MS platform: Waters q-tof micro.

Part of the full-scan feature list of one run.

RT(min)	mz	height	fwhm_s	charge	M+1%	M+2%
0.62	102.091	1.4e3	3	-	-	-
0.63	485.358	1.1e4	3	1	28	-
0.63	243.183	5.2e3	3	-	-	-
0.63	362.758	1.7e3	3	-	-	-
0.63	186.221	2.0e3	4	-	-	-
0.64	171.150	1.1e4	2	1	12	-
0.65	250.178	3.2e3	4	-	-	-
0.65	193.158	1.4e3	3	-	-	-
0.65	228.197	2.3e3	3	-	-	-
0.65	175.149	2.0e3	2	-	-	-
0.68	415.212	4.4e3	3	-	-	-
0.68	460.271	1.7e3	3	1	28	-
0.69	471.306	3.2e3	3	-	-	-
0.69	119.086	1.4e3	4	-	-	-
0.69	453.165	1.4e3	5	1	32	-
0.70	149.060	1.5e3	3	-	-	-
0.74	343.295	1.8e3	2	-	-	-
0.75	240.232	3.4e3	4	-	-	-
0.75	381.252	2.4e3	2	-	-	-
0.76	479.322	1.5e3	5	-	-	-
0.76	478.321	3.4e3	3	1	47	-
0.76	280.136	3.0e3	3	1	27	-
0.77	200.237	2.8e3	3	-	-	-
0.78	301.285	1.4e3	3	-	-	-
0.79	304.300	1.0e4	3	-	-	-
0.79	452.321	1.0e4	3	1	29	-
0.79	317.196	7.3e3	3	1	15	-
0.79	505.221	4.1e3	3	1	35	-
0.79	435.295	6.1e3	3	1	23	8
0.79	550.281	2.5e3	2	-	-	-
0.79	147.081	1.4e3	2	-	-	-
0.80	480.351	1.8e3	2	-	-	-
0.80	457.275	1.4e3	3	-	-	-
0.80	305.303	2.8e3	2	1	8	-
0.82	441.784	1.7e3	3	2	48	-
0.84	214.253	8.6e3	3	1	18	-
0.85	526.361	5.4e3	5	2	62	-
0.85	697.337	2.1e3	3	-	-	-
0.85	363.311	1.8e3	3	-	-	-
0.85	691.257	1.1e4	3	1	35	15
0.86	698.355	5.6e3	3	1	46	9
0.86	653.300	5.6e3	3	1	30	12
0.86	675.282	2.5e3	4	1	60	19
0.86	319.284	1.6e3	2	-	-	-
0.86	711.356	3.8e3	3	1	44	14
0.86	468.389	3.4e3	3	-	-	-
0.86	230.248	2.1e3	3	-	-	-
0.86	556.439	1.5e3	3	-	-	-
0.87	424.363	1.8e3	3	-	-	-
0.87	372.313	2.8e3	3	-	-	-
0.89	256.301	2.2e3	3	-	-	-
0.90	268.264	1.8e3	3	1	28	-
0.90	371.327	1.8e3	4	-	-	-
0.91	398.327	9.1e3	4	1	21	4
0.91	301.142	5.5e3	4	-	-	-
0.93	489.227	9.6e3	3	1	33	7
0.93	448.343	3.6e3	2	1	23	-
0.93	369.168	1.7e3	4	1	26	-
0.93	288.292	1.4e3	1	-	-	-
0.94	534.286	2.7e3	4	1	37	12
0.96	228.269	6.1e3	3	1	19	-
0.96	494.323	2.0e3	3	-	-	-
0.96	448.339	1.7e3	3	-	-	-
0.97	424.343	3.2e3	4	-	-	-
0.98	332.331	3.3e3	3	1	36	-
0.98	494.330	1.6e3	3	-	-	-
0.98	425.215	2.0e3	3	-	-	-
0.98	340.319	1.5e3	3	-	-	-
0.99	441.189	1.7e3	3	-	-	-
1.02	520.344	1.6e3	3	-	-	-
1.03	309.203	2.8e3	2	1	18	-
1.03	309.206	2.7e3	2	1	19	-
1.03	450.358	1.6e3	4	1	43	-
1.04	185.118	9.2e3	3	1	15	-
1.04	245.175	2.2e3	3	-	-	-
1.04	139.112	1.8e3	2	-	-	-
1.04	288.290	1.6e3	3	1	28	-
1.05	287.223	2.1e3	3	-	-	-
1.07	309.211	1.5e3	1	-	-	-
1.09	496.419	1.5e3	3	-	-	-
1.09	540.444	1.6e3	2	-	-	-
1.11	476.374	2.5e3	3	1	45	-
1.12	326.376	2.1e3	2	-	-	-
1.12	284.331	3.9e3	3	-	-	-
1.14	298.347	3.0e3	3	-	-	-
1.14	228.233	4.6e3	3	1	11	-
1.15	644.495	1.7e3	3	1	26	-
1.15	280.097	5.1e3	3	1	16	6
1.16	430.178	1.9e3	2	-	-	-
1.16	600.468	1.8e3	3	1	31	-
1.17	338.342	1.6e3	14	-	-	-
1.18	104.107	1.9e3	4	-	-	-
1.18	518.320	1.4e3	2	1	29	-
1.19	556.440	1.9e3	3	1	34	-
1.20	402.358	8.0e3	3	1	30	-
1.21	512.415	2.3e3	3	-	-	-
1.21	352.321	1.5e3	3	-	-	-
1.22	681.344	7.2e3	4	-	-	-
1.24	710.395	4.8e3	3	1	32	11
1.24	434.339	2.3e3	5	1	22	-
1.24	256.300	3.7e3	4	1	16	-
1.24	452.372	1.8e3	6	-	-	-
1.24	468.391	1.7e3	3	1	23	-
1.25	407.339	2.4e3	3	-	-	-
1.28	434.343	1.4e3	2	-	-	-
1.28	363.312	2.5e3	3	1	24	-
1.29	677.256	1.5e3	2	-	-	-
1.29	480.345	6.6e3	3	-	-	-
1.31	319.283	1.6e3	3	-	-	-
1.31	338.342	1.6e3	5	1	30	-
1.32	319.286	1.4e3	1	-	-	-
1.34	338.339	1.4e3	3	-	-	-
1.36	482.360	9.2e3	4	1	31	4
1.37	330.337	6.7e3	2	1	30	-
1.38	506.368	1.5e3	3	-	-	-
1.38	438.298	1.4e3	4	1	20	-
1.39	508.374	2.8e3	3	-	-	-
1.39	621.311	2.5e3	3	1	40	-
1.39	654.395	1.6e3	2	-	-	-
1.41	866.604	3.3e3	3	2	110	-
1.41	901.103	1.4e3	3	-	-	-
1.41	1148.314	4.5e3	2	1	29	-
1.41	563.802	3.3e3	2	-	-	-
1.41	1163.785	3.3e3	3	1	76	-
1.41	563.635	2.6e3	2	-	-	-
1.41	863.591	1.9e3	3	2	122	-
1.42	582.392	4.3e3	3	2	66	-
1.42	545.407	2.7e3	3	1	38	-
1.42	301.187	2.3e3	4	2	24	-
1.42	647.370	1.7e3	2	1	32	-
1.43	104.107	3.3e3	5	-	-	-
1.44	653.388	5.8e3	6	1	37	8
1.47	428.373	6.1e3	3	1	28	8
1.47	566.418	2.2e3	2	-	-	-
1.50	454.386	1.7e3	3	1	27	-
1.53	326.306	4.3e3	4	1	22	-
1.54	338.342	2.1e3	13	-	-	-
1.54	348.288	1.4e3	3	1	15	-
1.56	436.355	3.8e3	3	1	19	-
1.58	256.263	1.8e3	3	-	-	-
1.59	430.388	4.4e3	3	-	-	-
1.59	515.299	1.8e3	3	-	-	-
1.59	550.384	1.7e3	3	1	38	-
1.60	363.181	2.7e3	3	-	-	-
1.61	266.151	2.4e3	3	1	16	-
1.61	209.154	1.9e3	3	-	-	-
1.61	431.385	6.6e3	3	1	26	4
1.61	211.169	2.3e3	3	1	26	-
1.61	362.302	2.1e3	3	1	31	-
1.61	210.185	1.9e3	3	-	-	-
1.62	424.283	1.2e4	4	1	30	12
1.62	228.196	1.1e4	3	1	16	-
1.62	250.178	8.8e3	3	1	19	-
1.62	408.310	8.4e3	3	-	-	-
1.62	175.148	7.2e3	3	1	16	-
1.62	221.175	5.1e3	3	-	-	-
1.62	266.171	4.8e3	3	-	-	-
1.62	173.133	3.9e3	3	1	16	-
1.62	95.086	1.4e3	3	-	-	-
1.62	237.149	5.4e3	4	-	-	-
1.62	193.159	4.7e3	3	1	18	-
1.62	226.180	2.5e3	3	-	-	-
1.62	163.149	2.4e3	3	-	-	-
1.62	406.292	2.1e3	4	-	-	-
1.62	222.182	1.7e3	2	-	-	-
1.62	422.265	1.7e3	4	-	-	-
1.62	133.101	1.4e3	2	-	-	-
1.62	109.101	1.6e3	2	-	-	-
1.62	191.142	1.5e3	2	-	-	-
1.63	282.280	7.7e3	3	1	22	-
1.63	409.310	2.1e3	4	1	21	-
1.63	149.133	1.4e3	3	-	-	-
1.64	369.384	6.7e3	3	1	26	4
1.65	482.324	2.9e3	3	-	-	-
1.65	266.149	1.5e3	3	-	-	-
1.70	538.386	2.2e3	3	-	-	-
1.72	362.306	2.7e3	3	-	-	-
1.72	173.133	2.0e3	3	-	-	-
1.72	250.179	7.1e3	4	1	18	-
1.72	508.377	6.0e3	3	1	29	-
1.72	193.160	4.7e3	3	-	-	-
1.72	266.172	4.3e3	3	-	-	-
1.72	362.302	1.9e3	1	-	-	-
1.72	95.086	1.5e3	3	-	-	-
1.72	424.283	7.8e3	4	1	25	-
1.72	408.310	5.4e3	3	1	25	-
1.72	266.151	2.3e3	4	-	-	-
1.72	244.191	1.8e3	4	-	-	-
1.72	109.101	1.4e3	3	-	-	-
1.73	228.197	9.6e3	3	1	17	-
1.73	237.150	6.1e3	4	-	-	-
1.73	181.160	3.8e3	3	1	12	-
1.73	211.170	1.8e3	3	-	-	-
1.73	198.186	1.7e3	3	-	-	-
1.73	175.149	7.2e3	3	1	12	-
1.73	431.383	5.5e3	3	-	-	-
1.73	163.149	3.5e3	3	-	-	-
1.73	222.181	1.6e3	3	-	-	-
1.73	220.167	1.6e3	3	-	-	-
1.74	221.176	5.2e3	3	-	-	-
